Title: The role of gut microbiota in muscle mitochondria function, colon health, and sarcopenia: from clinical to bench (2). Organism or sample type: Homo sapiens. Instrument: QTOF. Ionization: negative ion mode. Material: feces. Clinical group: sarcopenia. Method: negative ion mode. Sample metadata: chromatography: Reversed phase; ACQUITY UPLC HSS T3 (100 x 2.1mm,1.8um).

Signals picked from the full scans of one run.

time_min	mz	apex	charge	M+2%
7.52	119.947	3.2e2	-	-
7.53	493.222	3.9e2	-	-
7.53	983.989	3.8e2	-	-
7.53	313.238	3.0e2	-	-
7.54	424.245	1.2e3	-	-
7.54	625.357	5.8e2	-	-
7.54	197.767	3.9e2	-	-
7.55	552.124	1.1e3	-	-
7.55	554.121	9.8e2	-	-
7.55	449.243	7.8e2	-	-
7.55	454.279	7.2e2	-	-
7.55	573.194	3.5e2	-	-
7.55	516.149	3.3e2	-	-
7.56	473.287	8.8e2	-	-
7.56	511.236	3.0e2	-	-
7.56	556.220	2.4e2	-	-
7.56	464.275	1.1e3	-	-
7.56	766.534	5.7e2	-	-
7.56	529.867	3.4e2	-	-
7.57	465.284	5.1e2	-	-
7.57	497.294	3.6e2	-	-
7.57	364.938	3.3e2	-	-
7.58	436.335	1.0e3	-	-
7.59	429.332	3.7e2	-	-
7.60	195.139	5.5e2	-	-
7.60	441.284	3.5e2	-	-
7.60	484.302	3.5e2	-	-
7.61	511.272	8.8e2	-	-
7.61	650.865	3.3e2	-	-
7.62	496.301	7.7e2	-	-
7.62	197.962	3.1e2	-	-
7.63	222.829	2.9e2	-	-
7.64	227.201	6.7e2	-	-
7.64	547.257	4.0e2	-	-
7.64	524.170	3.7e2	-	-
7.64	475.306	2.8e2	-	-
7.64	224.826	2.7e2	-	-
7.65	509.220	8.1e2	-	-
7.65	552.107	6.6e2	-	-
7.65	512.278	3.8e2	-	-
7.65	537.228	3.6e2	-	-
7.65	550.231	3.4e2	-	-
7.65	553.205	3.4e2	-	-
7.65	277.769	3.0e2	-	-
7.66	447.228	1.1e3	-	-
7.66	495.330	1.0e3	-	-
7.66	241.793	7.5e2	-	-
7.66	550.110	7.2e2	-	-
7.66	488.334	6.4e2	-	-
7.66	132.900	4.8e2	-	-
7.66	616.383	4.4e2	-	-
7.66	176.837	4.3e2	-	-
7.66	137.892	3.2e2	-	-
7.66	485.256	8.9e2	1	-
7.66	801.525	8.4e2	1	-
7.66	571.178	6.0e2	-	-
7.66	497.346	5.9e2	-	-
7.66	768.861	2.9e2	-	-
7.66	509.306	2.8e2	-	-
7.66	405.263	2.7e2	-	-
7.66	573.175	2.7e2	-	-
7.67	493.223	8.0e2	-	-
7.67	423.273	5.2e2	-	-
7.67	501.320	5.0e2	-	-
7.67	643.400	4.8e2	-	-
7.67	493.291	4.4e2	-	-
7.67	537.334	3.9e2	-	-
7.67	145.865	3.5e2	-	-
7.67	491.299	3.1e2	-	-
7.68	429.311	4.2e2	-	-
7.68	499.916	3.4e2	-	-
7.70	487.340	7.1e2	-	-
7.71	469.308	5.0e2	-	-
7.71	408.091	3.9e2	-	-
7.72	521.346	4.5e2	-	-
7.73	449.172	1.2e3	1	38
7.73	391.283	9.0e2	-	-
7.73	549.287	2.5e2	-	-
7.74	349.214	6.7e2	-	-
7.74	376.233	6.5e2	-	-
7.74	311.222	4.0e2	-	-
7.74	270.974	3.6e2	-	-
7.75	437.341	1.2e3	1	-
7.75	509.256	8.2e2	-	-
7.76	141.016	1.1e3	-	-
7.76	499.329	1.0e3	1	-
7.77	98.956	4.2e2	-	-
7.77	538.335	3.7e2	-	-
7.77	556.350	3.1e2	-	-
7.77	465.285	2.6e2	-	-
7.79	447.310	1.4e3	1	-
7.79	493.356	1.2e3	1	-
7.79	469.283	8.1e2	-	-
7.79	483.287	5.1e2	-	-
7.79	472.231	4.9e2	-	-
7.79	483.241	4.7e2	-	-
7.79	510.305	4.2e2	-	-
7.79	467.299	2.9e2	-	-
7.80	423.229	1.3e3	1	32
7.80	550.091	3.3e2	-	-
